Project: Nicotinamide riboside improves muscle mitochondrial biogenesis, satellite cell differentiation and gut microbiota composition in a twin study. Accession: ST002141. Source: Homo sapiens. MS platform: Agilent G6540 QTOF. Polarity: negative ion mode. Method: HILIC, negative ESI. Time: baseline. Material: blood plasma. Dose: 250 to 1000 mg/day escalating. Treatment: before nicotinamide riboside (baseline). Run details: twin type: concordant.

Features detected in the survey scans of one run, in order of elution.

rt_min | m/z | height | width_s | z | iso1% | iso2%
0.48 | 937.008 | 9.0e2 | 31 | - | - | -
0.49 | 815.002 | 1.2e3 | 28 | - | - | -
0.49 | 859.006 | 1.1e3 | 23 | - | - | -
0.49 | 795.004 | 1.1e3 | 59 | - | - | -
0.49 | 907.009 | 9.8e2 | 22 | - | - | -
0.50 | 939.008 | 9.6e2 | 9 | - | - | -
0.50 | 997.006 | 8.7e2 | 27 | - | - | -
0.50 | 999.019 | 8.3e2 | 19 | - | - | -
0.51 | 520.993 | 1.3e3 | 4 | - | - | -
0.51 | 610.995 | 1.2e3 | 6 | - | - | -
0.51 | 879.002 | 9.5e2 | 22 | - | - | -
0.51 | 896.999 | 8.7e2 | 5 | - | - | -
0.52 | 360.991 | 1.3e3 | 5 | - | - | -
0.52 | 588.995 | 1.1e3 | 13 | - | - | -
0.53 | 524.996 | 1.2e3 | 101 | - | - | -
0.53 | 869.005 | 1.0e3 | 42 | - | - | -
0.53 | 283.000 | 9.1e2 | 4 | - | - | -
0.53 | 785.011 | 9.0e2 | 22 | - | - | -
0.54 | 818.999 | 1.2e3 | 6 | - | - | -
0.54 | 298.998 | 1.0e3 | 4 | - | - | -
0.55 | 306.993 | 1.3e3 | 5 | - | - | -
0.55 | 767.000 | 1.2e3 | 7 | - | - | -
0.56 | 481.004 | 1.0e3 | 6 | - | - | -
0.56 | 855.018 | 9.0e2 | 6 | - | - | -
0.56 | 891.014 | 9.0e2 | 6 | - | - | -
0.56 | 959.005 | 8.7e2 | 9 | - | - | -
0.56 | 320.995 | 8.4e2 | 4 | - | - | -
0.57 | 979.010 | 1.3e3 | 21 | - | - | -
0.57 | 765.001 | 1.3e3 | 49 | - | - | -
0.57 | 564.993 | 1.2e3 | 5 | - | - | -
0.57 | 334.988 | 1.2e3 | 5 | - | - | -
0.57 | 685.001 | 1.1e3 | 45 | - | - | -
0.57 | 603.003 | 1.1e3 | 9 | - | - | -
0.57 | 240.994 | 9.5e2 | 5 | - | - | -
0.58 | 778.999 | 1.1e3 | 5 | - | - | -
0.59 | 612.995 | 1.2e3 | 8 | - | - | -
0.60 | 304.986 | 1.2e3 | 6 | - | - | -
0.62 | 420.993 | 1.2e3 | 6 | - | - | -
0.62 | 853.004 | 8.5e2 | 44 | - | - | -
0.63 | 727.008 | 1.1e3 | 9 | - | - | -
0.64 | 757.000 | 9.4e2 | 10 | - | - | -
0.65 | 602.994 | 1.2e3 | 14 | - | - | -
0.65 | 911.013 | 1.2e3 | 4 | - | - | -
0.65 | 789.004 | 1.2e3 | 30 | - | - | -
0.65 | 759.000 | 1.2e3 | 6 | - | - | -
0.65 | 847.009 | 1.2e3 | 26 | - | - | -
0.65 | 334.992 | 1.1e3 | 8 | - | - | -
0.65 | 252.991 | 1.0e3 | 10 | - | - | -
0.65 | 741.012 | 1.0e3 | 4 | - | - | -
0.65 | 212.994 | 1.0e3 | 12 | - | - | -
0.66 | 464.997 | 1.3e3 | 23 | - | - | -
0.66 | 699.002 | 1.3e3 | 42 | - | - | -
0.66 | 448.993 | 1.3e3 | 5 | - | - | -
0.66 | 819.007 | 1.2e3 | 21 | - | - | -
0.66 | 292.991 | 1.2e3 | 8 | - | - | -
0.66 | 675.010 | 1.1e3 | 6 | - | - | -
0.66 | 779.012 | 1.1e3 | 6 | - | - | -
0.66 | 284.993 | 1.0e3 | 24 | - | - | -
0.66 | 813.008 | 9.4e2 | 4 | - | - | -
0.66 | 771.014 | 8.4e2 | 4 | - | - | -
0.67 | 280.987 | 1.3e3 | 6 | - | - | -
0.67 | 476.994 | 1.3e3 | 31 | - | - | -
0.67 | 528.998 | 1.3e3 | 24 | - | - | -
0.67 | 292.986 | 1.3e3 | 9 | - | - | -
0.67 | 616.998 | 1.2e3 | 46 | - | - | -
0.67 | 721.006 | 1.2e3 | 23 | - | - | -
0.67 | 785.003 | 1.1e3 | 18 | - | - | -
0.67 | 288.999 | 1.1e3 | 7 | - | - | -
0.67 | 360.993 | 1.1e3 | 9 | - | - | -
0.67 | 748.996 | 9.7e2 | 8 | - | - | -
0.67 | 745.001 | 9.2e2 | 8 | - | - | -
0.67 | 272.994 | 8.4e2 | 9 | - | - | -
0.68 | 450.991 | 1.3e3 | 5 | - | - | -
0.68 | 733.004 | 1.2e3 | 19 | - | - | -
0.68 | 625.001 | 1.2e3 | 22 | - | - | -
0.68 | 665.005 | 1.2e3 | 13 | - | - | -
0.68 | 591.002 | 1.1e3 | 9 | - | - | -
0.68 | 851.010 | 9.8e2 | 15 | - | - | -
0.68 | 935.008 | 9.8e2 | 25 | - | - | -
0.68 | 853.016 | 9.7e2 | 8 | - | - | -
0.68 | 240.991 | 9.7e2 | 11 | - | - | -
0.68 | 791.009 | 9.1e2 | 29 | - | - | -
0.68 | 746.999 | 9.1e2 | 10 | - | - | -
0.68 | 849.002 | 8.5e2 | 40 | - | - | -
0.69 | 424.995 | 1.3e3 | 12 | - | - | -
0.69 | 348.997 | 1.3e3 | 15 | - | - | -
0.69 | 590.993 | 1.3e3 | 7 | - | - | -
0.69 | 514.999 | 1.2e3 | 20 | - | - | -
0.69 | 298.994 | 1.2e3 | 9 | - | - | -
0.69 | 642.999 | 1.1e3 | 15 | - | - | -
0.69 | 749.002 | 1.1e3 | 18 | - | - | -
0.69 | 283.002 | 1.1e3 | 6 | - | - | -
0.69 | 330.989 | 1.1e3 | 8 | - | - | -
0.69 | 236.979 | 9.2e2 | 14 | - | - | -
0.69 | 667.005 | 8.8e2 | 5 | - | - | -
0.70 | 661.005 | 1.3e3 | 15 | - | - | -
0.70 | 328.999 | 1.3e3 | 7 | - | - | -
0.70 | 492.999 | 1.2e3 | 5 | - | - | -
0.70 | 682.998 | 1.2e3 | 15 | - | - | -
0.70 | 695.000 | 1.2e3 | 21 | - | - | -
0.70 | 284.997 | 1.2e3 | 7 | - | - | -
0.70 | 429.001 | 1.2e3 | 4 | - | - | -
0.70 | 286.989 | 1.1e3 | 12 | - | - | -
0.70 | 260.995 | 1.0e3 | 14 | - | - | -
0.70 | 857.006 | 9.9e2 | 12 | - | - | -
0.70 | 224.997 | 9.3e2 | 9 | - | - | -
0.70 | 891.009 | 8.5e2 | 20 | - | - | -
0.70 | 222.996 | 8.3e2 | 9 | - | - | -
0.71 | 432.999 | 1.3e3 | 10 | - | - | -
0.71 | 607.003 | 1.2e3 | 9 | - | - | -
0.71 | 282.997 | 1.1e3 | 20 | - | - | -
0.71 | 792.533 | 8.7e2 | 12 | - | - | -
0.71 | 236.996 | 8.7e2 | 7 | - | - | -
0.72 | 238.995 | 9.4e2 | 13 | - | - | -
0.72 | 821.008 | 8.9e2 | 15 | - | - | -
0.73 | 352.989 | 9.8e2 | 11 | - | - | -
0.74 | 753.005 | 1.1e3 | 15 | - | - | -
0.74 | 841.002 | 9.0e2 | 13 | - | - | -
0.74 | 783.001 | 8.8e2 | 6 | - | - | -
0.75 | 693.001 | 1.1e3 | 23 | - | - | -
0.75 | 725.009 | 1.0e3 | 5 | - | - | -
0.75 | 825.010 | 8.8e2 | 18 | - | - | -
0.76 | 442.991 | 1.1e3 | 13 | - | - | -
0.76 | 823.002 | 8.6e2 | 21 | - | - | -
0.76 | 444.999 | 8.4e2 | 2 | - | - | -
0.77 | 492.995 | 1.3e3 | 6 | - | - | -
0.77 | 366.990 | 1.1e3 | 7 | - | - | -
0.77 | 763.009 | 1.1e3 | 20 | - | - | -
0.77 | 745.006 | 1.0e3 | 15 | - | - | -
0.77 | 895.004 | 8.6e2 | 57 | - | - | -
0.78 | 645.000 | 1.1e3 | 2 | - | - | -
0.78 | 320.997 | 1.0e3 | 4 | - | - | -
0.78 | 801.004 | 9.0e2 | 4 | - | - | -
0.78 | 951.007 | 8.3e2 | 15 | - | - | -
0.79 | 593.000 | 1.2e3 | 13 | - | - | -
0.79 | 414.993 | 1.1e3 | 13 | - | - | -
0.79 | 438.994 | 9.4e2 | 6 | - | - | -
0.81 | 865.000 | 9.3e2 | 4 | - | - | -
0.82 | 478.992 | 1.2e3 | 4 | - | - | -
0.82 | 286.991 | 1.0e3 | 6 | - | - | -
0.82 | 755.007 | 9.9e2 | 15 | - | - | -
0.82 | 296.994 | 9.6e2 | 5 | - | - | -
0.83 | 600.993 | 1.2e3 | 4 | - | - | -
0.83 | 388.999 | 1.1e3 | 10 | - | - | -
0.83 | 476.987 | 1.1e3 | 4 | - | - | -
0.84 | 643.005 | 1.0e3 | 4 | - | - | -
0.84 | 514.992 | 1.0e3 | 4 | - | - | -
0.84 | 718.998 | 9.1e2 | 4 | - | - | -
0.84 | 330.999 | 8.7e2 | 4 | - | - | -
0.84 | 762.998 | 8.7e2 | 12 | - | - | -
0.84 | 766.994 | 8.4e2 | 11 | - | - | -
0.85 | 548.997 | 1.1e3 | 7 | - | - | -
0.85 | 336.991 | 1.1e3 | 15 | - | - | -
0.85 | 479.000 | 1.1e3 | 7 | - | - | -
0.85 | 815.012 | 1.0e3 | 18 | - | - | -
0.86 | 338.996 | 1.1e3 | 6 | - | - | -
0.86 | 594.998 | 1.1e3 | 10 | - | - | -
0.86 | 434.999 | 1.1e3 | 7 | - | - | -
0.86 | 627.003 | 1.0e3 | 7 | - | - | -
0.87 | 446.995 | 1.1e3 | 9 | - | - | -
0.87 | 694.995 | 9.6e2 | 5 | - | - | -
0.87 | 855.655 | 9.2e2 | 2 | - | - | -
0.87 | 797.003 | 9.0e2 | 17 | - | - | -
0.88 | 444.997 | 1.2e3 | 7 | - | - | -
0.88 | 227.998 | 9.9e2 | 3 | - | - | -
0.88 | 782.998 | 9.7e2 | 8 | - | - | -
0.88 | 666.993 | 9.2e2 | 7 | - | - | -
0.88 | 747.002 | 8.3e2 | 3 | - | - | -
0.89 | 281.003 | 9.8e2 | 4 | - | - | -
0.89 | 644.993 | 9.3e2 | 9 | - | - | -
0.89 | 304.989 | 9.0e2 | 5 | - | - | -
0.90 | 508.995 | 1.2e3 | 13 | - | - | -
0.90 | 485.001 | 1.1e3 | 6 | - | - | -
0.90 | 512.993 | 1.1e3 | 6 | - | - | -
0.90 | 650.999 | 9.5e2 | 9 | - | - | -
0.90 | 410.987 | 9.4e2 | 6 | - | - | -
0.90 | 691.006 | 8.4e2 | 4 | - | - | -
0.91 | 448.996 | 1.2e3 | 4 | - | - | -
0.91 | 765.009 | 9.6e2 | 12 | - | - | -
0.91 | 931.009 | 8.5e2 | 39 | - | - | -
0.91 | 773.002 | 8.4e2 | 6 | - | - | -
0.92 | 461.002 | 1.1e3 | 5 | - | - | -
0.92 | 296.998 | 1.1e3 | 6 | - | - | -
0.92 | 719.002 | 9.5e2 | 30 | - | - | -
0.92 | 714.998 | 9.5e2 | 7 | - | - | -
0.92 | 278.990 | 8.7e2 | 12 | - | - | -
0.92 | 664.993 | 8.6e2 | 6 | - | - | -
0.92 | 756.997 | 8.4e2 | 8 | - | - | -
0.94 | 366.997 | 1.2e3 | 9 | - | - | -
0.95 | 402.994 | 1.2e3 | 14 | - | - | -
0.95 | 338.999 | 1.2e3 | 4 | - | - | -
0.95 | 450.996 | 1.1e3 | 2 | - | - | -
0.95 | 773.579 | 9.2e2 | 4 | - | - | -
0.95 | 629.008 | 8.6e2 | 4 | - | - | -
0.96 | 815.553 | 1.3e3 | 4 | - | - | -
0.96 | 438.993 | 1.0e3 | 4 | - | - | -
0.96 | 224.996 | 9.3e2 | 8 | - | - | -
0.96 | 706.994 | 9.2e2 | 6 | - | - | -
0.96 | 366.990 | 8.6e2 | 4 | - | - | -
0.96 | 288.994 | 8.6e2 | 4 | - | - | -
0.98 | 762.997 | 9.3e2 | 3 | - | - | -
0.99 | 669.004 | 1.1e3 | 26 | - | - | -
1.00 | 736.526 | 9.6e2 | 2 | - | - | -
1.01 | 627.005 | 1.0e3 | 18 | - | - | -
1.02 | 663.009 | 1.3e3 | 7 | - | - | -
1.02 | 901.006 | 9.0e2 | 5 | - | - | -
1.02 | 845.006 | 8.6e2 | 54 | - | - | -
1.03 | 330.993 | 1.3e3 | 17 | - | - | -
1.03 | 728.998 | 1.3e3 | 6 | - | - | -
1.03 | 392.992 | 1.3e3 | 9 | - | - | -
1.03 | 651.009 | 1.3e3 | 5 | - | - | -
1.03 | 638.998 | 1.3e3 | 15 | - | - | -
1.03 | 513.000 | 1.2e3 | 31 | - | - | -
1.03 | 444.991 | 1.2e3 | 14 | - | - | -
1.03 | 304.993 | 1.2e3 | 5 | - | - | -
1.03 | 430.995 | 1.2e3 | 30 | - | - | -
1.03 | 364.996 | 1.2e3 | 6 | - | - | -
1.03 | 739.002 | 1.2e3 | 10 | - | - | -
1.03 | 296.997 | 1.2e3 | 12 | - | - | -
1.03 | 631.004 | 1.2e3 | 5 | - | - | -
1.03 | 713.002 | 1.2e3 | 46 | - | - | -
1.03 | 640.996 | 1.2e3 | 4 | - | - | -
1.03 | 695.004 | 1.2e3 | 10 | - | - | -
1.03 | 224.997 | 1.2e3 | 8 | - | - | -
1.03 | 769.005 | 1.2e3 | 23 | - | - | -
1.03 | 584.997 | 1.2e3 | 25 | - | - | -
1.03 | 679.003 | 1.2e3 | 12 | - | - | -
1.03 | 792.996 | 1.1e3 | 10 | - | - | -
1.03 | 192.991 | 1.1e3 | 6 | - | - | -
1.03 | 803.005 | 1.1e3 | 35 | - | - | -
1.03 | 176.998 | 1.1e3 | 6 | - | - | -
1.03 | 813.003 | 1.1e3 | 32 | - | - | -
1.03 | 827.011 | 1.0e3 | 10 | - | - | -
1.03 | 767.002 | 9.6e2 | 21 | - | - | -
1.03 | 821.001 | 9.5e2 | 24 | - | - | -
1.03 | 783.009 | 9.4e2 | 32 | - | - | -
1.03 | 749.004 | 9.2e2 | 37 | - | - | -
1.03 | 831.003 | 9.0e2 | 45 | - | - | -
1.03 | 917.009 | 8.7e2 | 14 | - | - | -
1.03 | 266.990 | 8.6e2 | 12 | - | - | -
1.03 | 919.009 | 8.5e2 | 10 | - | - | -
1.03 | 841.004 | 8.4e2 | 24 | - | - | -
1.04 | 611.003 | 1.3e3 | 27 | - | - | -
1.04 | 781.005 | 1.3e3 | 11 | - | - | -
1.04 | 414.997 | 1.3e3 | 30 | - | - | -
1.04 | 608.997 | 1.3e3 | 21 | - | - | -
1.04 | 274.994 | 1.3e3 | 17 | - | - | -
1.04 | 94.995 | 1.3e3 | 3 | - | - | -
1.04 | 652.999 | 1.3e3 | 9 | - | - | -
1.04 | 346.994 | 1.3e3 | 37 | - | - | -
1.04 | 579.001 | 1.3e3 | 41 | - | - | -
1.04 | 293.177 | 1.3e3 | 4 | - | - | -
1.04 | 222.985 | 1.3e3 | 3 | - | - | -
1.04 | 619.001 | 1.3e3 | 15 | - | - | -
1.04 | 667.001 | 1.3e3 | 57 | - | - | -
1.04 | 412.997 | 1.2e3 | 16 | - | - | -
1.04 | 449.001 | 1.2e3 | 19 | - | - | -
1.04 | 633.001 | 1.2e3 | 37 | - | - | -
1.04 | 643.002 | 1.2e3 | 20 | - | - | -
1.04 | 725.003 | 1.2e3 | 10 | - | - | -
1.04 | 247.000 | 1.2e3 | 5 | - | - | -
1.04 | 496.998 | 1.2e3 | 18 | - | - | -
1.04 | 602.997 | 1.2e3 | 14 | - | - | -
1.04 | 853.013 | 1.2e3 | 5 | - | - | -
1.04 | 737.003 | 1.2e3 | 12 | - | - | -
1.04 | 761.002 | 1.2e3 | 32 | - | - | -
1.04 | 701.003 | 1.2e3 | 34 | - | - | -
1.04 | 310.996 | 1.1e3 | 13 | - | - | -
1.04 | 757.008 | 1.1e3 | 32 | - | - | -
1.04 | 807.007 | 1.1e3 | 23 | - | - | -
1.04 | 650.998 | 1.1e3 | 5 | - | - | -
1.04 | 645.004 | 1.1e3 | 9 | - | - | -
1.04 | 252.989 | 1.1e3 | 10 | - | - | -
1.04 | 236.995 | 1.1e3 | 3 | - | - | -
1.04 | 800.999 | 1.1e3 | 12 | - | - | -
1.04 | 759.002 | 1.1e3 | 18 | - | - | -
1.04 | 238.995 | 1.0e3 | 12 | - | - | -
1.04 | 823.003 | 1.0e3 | 12 | - | - | -
1.04 | 851.008 | 1.0e3 | 22 | - | - | -
1.04 | 776.996 | 9.7e2 | 15 | - | - | -
1.04 | 873.005 | 9.7e2 | 79 | - | - | -
1.04 | 722.996 | 9.6e2 | 10 | - | - | -
1.04 | 903.006 | 9.6e2 | 10 | - | - | -
1.04 | 282.995 | 9.5e2 | 4 | - | - | -
1.04 | 785.002 | 9.3e2 | 29 | - | - | -
1.04 | 945.008 | 9.3e2 | 29 | - | - | -
1.04 | 271.001 | 9.2e2 | 9 | - | - | -
1.04 | 718.996 | 9.1e2 | 6 | - | - | -
1.04 | 819.002 | 9.1e2 | 17 | - | - | -
1.04 | 885.012 | 9.0e2 | 28 | - | - | -
1.04 | 861.007 | 8.9e2 | 21 | - | - | -
1.04 | 893.010 | 8.6e2 | 16 | - | - | -
1.04 | 1013.010 | 8.4e2 | 6 | - | - | -
1.05 | 286.990 | 1.3e3 | 4 | - | - | -
1.05 | 134.865 | 1.3e3 | 3 | - | - | -
1.05 | 424.989 | 1.3e3 | 9 | - | - | -
1.05 | 661.003 | 1.3e3 | 12 | - | - | -
1.05 | 506.997 | 1.3e3 | 37 | - | - | -
1.05 | 590.997 | 1.2e3 | 30 | - | - | -
1.05 | 250.994 | 1.2e3 | 10 | - | - | -
1.05 | 635.001 | 1.2e3 | 12 | - | - | -
1.05 | 498.999 | 1.2e3 | 24 | - | - | -
1.05 | 298.995 | 1.2e3 | 32 | - | - | -
1.05 | 669.006 | 1.2e3 | 6 | - | - | -
1.05 | 607.003 | 1.1e3 | 9 | - | - | -
1.05 | 751.011 | 1.1e3 | 9 | - | - | -
1.05 | 684.999 | 1.1e3 | 28 | - | - | -
1.05 | 714.998 | 1.1e3 | 3 | - | - | -
1.05 | 731.002 | 1.1e3 | 31 | - | - | -
1.05 | 348.998 | 1.1e3 | 6 | - | - | -
1.05 | 677.008 | 1.1e3 | 12 | - | - | -
1.05 | 168.990 | 1.1e3 | 6 | - | - | -
1.05 | 763.006 | 1.1e3 | 13 | - | - | -
1.05 | 741.004 | 1.0e3 | 35 | - | - | -
1.05 | 560.997 | 1.0e3 | 32 | - | - | -
1.05 | 644.998 | 1.0e3 | 16 | - | - | -
1.05 | 691.007 | 1.0e3 | 17 | - | - | -
1.05 | 617.003 | 9.9e2 | 6 | - | - | -
1.05 | 827.003 | 9.7e2 | 6 | - | - | -
1.05 | 887.010 | 9.6e2 | 8 | - | - | -
1.05 | 871.013 | 8.6e2 | 4 | - | - | -
1.06 | 348.994 | 1.3e3 | 17 | - | - | -
1.06 | 288.998 | 1.2e3 | 9 | - | - | -
1.06 | 675.011 | 1.1e3 | 7 | - | - | -
1.06 | 877.003 | 1.1e3 | 17 | - | - | -
1.06 | 779.006 | 1.0e3 | 57 | - | - | -
1.06 | 867.005 | 8.6e2 | 31 | - | - | -
1.08 | 927.008 | 8.5e2 | 13 | - | - | -
1.09 | 218.103 | 1.0e3 | 2 | - | - | -
1.09 | 775.007 | 9.4e2 | 10 | - | - | -
1.09 | 955.009 | 8.9e2 | 31 | - | - | -
1.10 | 336.989 | 1.2e3 | 8 | - | - | -
1.10 | 334.992 | 1.1e3 | 4 | - | - | -
1.10 | 715.004 | 9.2e2 | 27 | - | - | -
1.11 | 600.993 | 8.8e2 | 5 | - | - | -
1.11 | 723.000 | 8.5e2 | 15 | - | - | -
1.12 | 526.998 | 1.1e3 | 6 | - | - | -
1.12 | 444.995 | 9.9e2 | 12 | - | - | -
1.12 | 612.330 | 9.1e2 | 3 | - | - | -
1.12 | 735.001 | 9.0e2 | 12 | - | - | -
1.13 | 344.991 | 1.2e3 | 4 | - | - | -
1.13 | 701.004 | 1.1e3 | 10 | - | - | -
1.13 | 697.008 | 9.3e2 | 4 | - | - | -
1.13 | 609.000 | 8.8e2 | 7 | - | - | -
1.14 | 392.994 | 1.1e3 | 4 | - | - | -
1.14 | 847.007 | 8.7e2 | 10 | - | - | -
1.15 | 512.993 | 9.9e2 | 7 | - | - | -
1.15 | 290.994 | 8.6e2 | 6 | - | - | -
1.16 | 634.333 | 1.2e3 | 2 | - | - | -
1.16 | 524.335 | 1.1e3 | 3 | - | - | -
1.16 | 631.004 | 9.3e2 | 7 | - | - | -
1.16 | 558.330 | 8.5e2 | 3 | - | - | -
1.16 | 334.996 | 8.4e2 | 4 | - | - | -
1.17 | 530.993 | 1.1e3 | 9 | - | - | -
1.17 | 537.005 | 1.1e3 | 7 | - | - | -
1.17 | 474.996 | 1.1e3 | 26 | - | - | -
1.18 | 552.990 | 1.2e3 | 6 | - | - | -
1.18 | 296.992 | 9.7e2 | 5 | - | - | -
1.18 | 402.992 | 9.5e2 | 7 | - | - | -
1.18 | 538.994 | 9.2e2 | 9 | - | - | -
1.18 | 801.006 | 9.0e2 | 20 | - | - | -
1.18 | 957.010 | 8.7e2 | 6 | - | - | -
1.19 | 705.002 | 1.2e3 | 34 | - | - | -
1.19 | 492.991 | 1.1e3 | 4 | - | - | -
1.19 | 651.001 | 1.1e3 | 14 | - | - | -
1.19 | 476.988 | 1.0e3 | 6 | - | - | -
1.19 | 661.001 | 1.0e3 | 33 | - | - | -
1.19 | 793.005 | 9.2e2 | 46 | - | - | -
1.19 | 254.986 | 8.7e2 | 4 | - | - | -
1.20 | 338.992 | 1.2e3 | 6 | - | - | -
1.20 | 340.997 | 1.2e3 | 9 | - | - | -
1.20 | 406.997 | 1.1e3 | 2 | - | - | -
1.20 | 632.319 | 1.1e3 | 3 | - | - | -
1.20 | 280.990 | 1.1e3 | 7 | - | - | -
1.20 | 292.986 | 1.1e3 | 4 | - | - | -
1.20 | 581.003 | 1.0e3 | 12 | - | - | -
1.20 | 420.994 | 9.8e2 | 9 | - | - | -
1.20 | 236.996 | 9.6e2 | 9 | - | - | -
1.20 | 559.003 | 8.7e2 | 5 | - | - | -
1.20 | 520.992 | 8.4e2 | 5 | - | - | -
1.20 | 608.993 | 8.3e2 | 4 | - | - | -
1.21 | 448.992 | 1.1e3 | 6 | - | - | -
1.21 | 460.994 | 9.4e2 | 18 | - | - | -
1.22 | 367.002 | 1.1e3 | 4 | - | - | -
1.22 | 707.001 | 1.1e3 | 24 | - | - | -
1.22 | 578.998 | 1.1e3 | 11 | - | - | -
1.22 | 585.004 | 9.1e2 | 4 | - | - | -
1.23 | 480.999 | 1.2e3 | 15 | - | - | -
1.23 | 488.997 | 1.2e3 | 9 | - | - | -
1.23 | 256.987 | 1.1e3 | 20 | - | - | -
1.23 | 432.995 | 1.1e3 | 4 | - | - | -
1.23 | 352.998 | 1.0e3 | 7 | - | - | -
1.24 | 725.004 | 1.1e3 | 15 | - | - | -
1.24 | 807.006 | 8.4e2 | 29 | - | - | -
1.25 | 366.996 | 1.2e3 | 14 | - | - | -
1.25 | 288.996 | 1.2e3 | 6 | - | - | -
1.25 | 334.991 | 1.1e3 | 6 | - | - | -
1.25 | 638.988 | 8.9e2 | 7 | - | - | -
1.25 | 744.998 | 8.7e2 | 3 | - | - | -
1.25 | 716.998 | 8.7e2 | 12 | - | - | -
